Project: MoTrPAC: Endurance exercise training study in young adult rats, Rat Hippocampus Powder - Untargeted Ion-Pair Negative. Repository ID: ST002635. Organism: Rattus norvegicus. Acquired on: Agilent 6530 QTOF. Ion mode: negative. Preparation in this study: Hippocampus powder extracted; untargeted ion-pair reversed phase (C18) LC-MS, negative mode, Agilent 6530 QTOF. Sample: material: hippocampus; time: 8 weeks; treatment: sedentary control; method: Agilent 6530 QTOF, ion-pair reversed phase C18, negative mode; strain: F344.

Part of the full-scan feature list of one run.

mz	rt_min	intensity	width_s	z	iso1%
501.032	4.74	1.1e3	9	-	-
634.153	4.84	1.2e3	12	-	-
657.947	4.84	9.9e2	22	-	-
645.089	4.86	2.5e3	13	-	-
627.016	4.86	1.8e3	14	-	-
652.180	4.86	1.7e3	14	-	-
365.920	4.86	1.1e3	12	-	-
474.967	4.86	1.1e3	15	-	-
997.189	4.87	1.6e3	11	1	45
620.138	4.87	1.1e3	19	-	-
569.103	4.89	3.6e3	14	-	-
975.207	4.89	3.3e3	10	1	43
118.925	4.89	2.1e3	37	-	-
447.923	4.89	1.1e3	39	-	-
603.041	4.91	1.6e3	18	-	-
141.017	4.91	1.5e3	30	-	-
742.056	4.91	1.2e3	6	-	-
601.039	4.91	1.2e3	16	-	-
660.054	4.92	1.5e3	15	-	-
556.970	4.92	1.1e3	16	-	-
607.037	4.96	1.1e3	14	-	-
586.936	4.97	9.5e2	7	-	-
611.924	4.99	1.0e3	18	-	-
130.945	5.01	2.2e3	32	-	-
529.926	5.01	1.5e3	42	-	-
234.976	5.02	1.3e3	14	-	-
429.949	5.02	1.1e3	40	-	-
217.003	5.04	1.9e3	28	-	-
605.909	5.06	9.9e2	40	-	-
474.967	5.12	1.1e3	11	-	-
425.080	5.14	3.6e3	8	1	33
762.213	5.14	1.5e3	7	-	-
201.957	5.16	1.9e3	7	-	-
871.140	5.16	1.2e3	9	-	-
274.105	5.19	2.6e3	6	-	-
720.164	5.19	1.5e3	6	-	-
764.126	5.19	1.1e3	11	-	-
933.162	5.19	9.5e2	9	-	-
544.980	5.21	2.5e3	13	-	-
467.036	5.21	1.5e3	14	-	-
891.112	5.22	3.1e3	9	1	27
742.147	5.22	1.6e3	9	-	-
543.021	5.24	1.8e3	15	-	-
913.095	5.24	1.3e3	9	1	37
560.992	5.26	1.1e3	11	-	-
134.896	5.27	1.3e3	10	-	-
102.976	5.29	2.3e3	60	-	-
557.985	5.29	1.6e3	6	-	-
586.937	5.29	1.0e3	14	-	-
606.909	5.31	1.1e3	7	-	-
159.941	5.37	1.5e3	19	-	-
333.060	5.39	2.7e3	7	-	-
201.958	5.39	1.2e3	22	-	-
1056.030	5.39	9.5e2	10	-	-
135.030	5.42	4.1e3	8	-	-
241.012	5.46	2.2e3	7	-	-
504.936	5.46	1.2e3	31	-	-
433.040	5.49	1.4e3	6	-	-
595.936	5.52	2.8e3	4	-	-
449.975	5.52	1.7e3	5	-	-
424.928	5.52	1.0e3	6	-	-
469.037	5.54	2.1e3	5	-	-
447.961	5.54	2.0e3	4	-	-
369.009	5.54	9.5e2	7	-	-
517.976	5.56	3.1e3	6	-	-
417.949	5.56	2.6e3	10	1	20
569.067	5.56	2.3e3	5	-	-
499.968	5.56	2.0e3	6	-	-
599.993	5.56	1.9e3	5	-	-
696.972	5.56	1.6e3	8	-	-
174.014	5.56	1.3e3	9	-	-
601.005	5.56	1.2e3	5	-	-
347.026	5.57	2.0e3	9	-	-
471.052	5.57	1.5e3	7	-	-
483.075	5.57	1.3e3	5	-	-
449.070	5.59	4.3e3	6	1	15
117.020	5.59	1.5e3	14	-	-
659.015	5.59	1.1e3	6	-	-
628.884	5.61	2.0e3	7	-	-
422.930	5.61	1.6e3	14	-	-
89.025	5.61	1.4e3	9	-	-
399.938	5.61	1.3e3	12	-	-
730.922	5.61	1.2e3	4	-	-
630.893	5.61	1.1e3	8	-	-
444.092	5.62	1.5e3	6	-	-
632.914	5.62	1.4e3	4	-	-
254.990	5.62	1.1e3	9	-	-
447.018	5.62	1.0e3	10	-	-
830.925	5.62	9.9e2	8	-	-
304.079	5.64	1.0e3	9	-	-
419.961	5.64	9.8e2	12	-	-
895.983	5.66	1.3e3	5	1	62
238.997	5.66	1.2e3	13	-	-
373.039	5.66	1.1e3	10	-	-
189.004	5.67	2.8e3	11	-	-
401.954	5.67	1.5e3	11	-	-
112.988	5.69	3.7e3	7	-	-
115.004	5.69	2.1e3	11	-	-
141.017	5.69	1.7e3	10	-	-
647.136	5.69	1.5e3	9	-	-
738.202	5.71	3.7e3	7	1	53
99.009	5.71	3.2e3	10	-	-
135.029	5.71	1.9e3	10	-	-
645.122	5.71	1.7e3	11	1	40
723.976	5.71	1.5e3	10	-	-
699.036	5.71	1.4e3	12	-	-
940.003	5.71	1.3e3	20	1	45
584.102	5.71	1.3e3	6	-	-
669.039	5.71	1.1e3	6	-	-
496.028	5.71	1.0e3	8	-	-
691.035	5.71	9.8e2	8	-	-
142.999	5.72	3.3e3	18	-	-
815.041	5.72	1.6e3	8	1	41
1109.306	5.72	1.6e3	6	1	58
111.009	5.72	1.6e3	13	-	-
525.042	5.72	1.2e3	11	-	-
130.023	5.72	1.2e3	5	-	-
585.108	5.72	1.2e3	6	-	-
462.033	5.74	2.8e3	7	1	21
690.024	5.74	1.9e3	9	1	44
471.106	5.74	1.5e3	8	-	-
538.022	5.74	1.3e3	8	-	-
668.100	5.74	1.3e3	7	-	-
516.008	5.76	2.7e3	8	-	-
174.017	5.76	2.5e3	6	-	-
422.926	5.76	1.8e3	15	-	-
85.030	5.76	1.4e3	11	-	-
491.023	5.76	9.8e2	9	-	-
813.027	5.76	9.7e2	7	-	-
721.962	5.77	2.2e3	10	-	-
607.963	5.77	1.0e3	8	-	-
1040.039	5.79	2.1e3	43	-	-
196.029	5.82	2.3e3	5	-	-
417.948	5.82	1.2e3	10	-	-
1023.977	5.86	3.5e3	8	1	28
401.058	5.86	2.0e3	9	-	-
385.062	5.86	1.9e3	4	-	-
383.047	5.86	1.6e3	10	-	-
423.039	5.86	1.2e3	3	-	-
405.028	5.86	1.1e3	3	-	-
982.994	5.86	1.1e3	41	-	-
505.133	5.87	2.3e3	4	-	-
553.039	5.87	1.7e3	4	-	-
540.119	5.87	1.6e3	4	-	-
367.052	5.87	1.4e3	9	-	-
1135.335	5.89	1.9e3	8	1	50
738.164	5.89	1.9e3	4	-	-
59.014	5.89	1.7e3	5	-	-
310.203	5.89	1.5e3	4	-	-
57.035	5.89	1.4e3	11	-	-
87.009	5.91	4.3e3	8	-	-
429.059	5.91	4.3e3	5	1	19
102.976	5.91	3.4e3	6	-	-
296.007	5.92	2.9e3	7	-	-
625.140	5.92	2.4e3	3	-	-
655.951	5.92	1.8e3	3	-	-
419.068	5.92	1.6e3	8	-	-
722.988	5.94	4.3e3	6	1	16
504.052	5.94	2.4e3	4	-	-
820.964	5.94	2.2e3	4	-	-
343.021	5.94	2.1e3	3	-	-
1017.969	5.94	2.1e3	7	-	-
857.701	5.94	1.5e3	5	-	-
897.980	5.94	1.4e3	9	-	-
1112.022	5.94	1.2e3	4	-	-
484.092	5.94	1.1e3	4	-	-
759.722	5.94	9.7e2	4	1	62
414.860	5.96	3.8e3	5	-	-
443.813	5.96	3.0e3	5	-	-
512.836	5.96	2.6e3	5	-	-
444.820	5.96	2.5e3	4	-	-
737.742	5.96	2.2e3	4	-	-
790.654	5.96	2.1e3	4	-	-
778.021	5.96	1.8e3	6	-	-
986.607	5.96	1.3e3	4	-	-
828.748	5.96	1.1e3	6	-	-
722.780	5.96	1.0e3	9	-	-
684.832	5.97	3.1e3	4	-	-
608.837	5.97	1.3e3	7	-	-
782.808	5.97	1.1e3	4	-	-
635.773	5.97	1.1e3	8	-	-
196.952	5.97	1.0e3	8	-	-
314.905	5.99	3.8e3	12	-	-
388.065	5.99	2.2e3	8	-	-
642.128	5.99	1.1e3	4	-	-
804.787	5.99	1.0e3	4	-	-
716.138	6.01	3.0e3	5	-	-
618.161	6.01	2.9e3	5	1	21
510.860	6.01	2.6e3	7	-	-
216.929	6.01	1.9e3	9	-	-
590.094	6.01	1.7e3	5	-	-
428.848	6.02	2.5e3	13	-	-
836.098	6.02	2.0e3	5	-	-
934.071	6.02	1.0e3	5	-	-
826.773	6.02	9.9e2	8	-	-
728.795	6.04	2.6e3	10	-	-
611.145	6.04	1.8e3	17	1	33
336.888	6.04	1.0e3	10	-	-
842.736	6.06	4.3e3	11	-	-
646.784	6.07	3.9e3	9	-	-
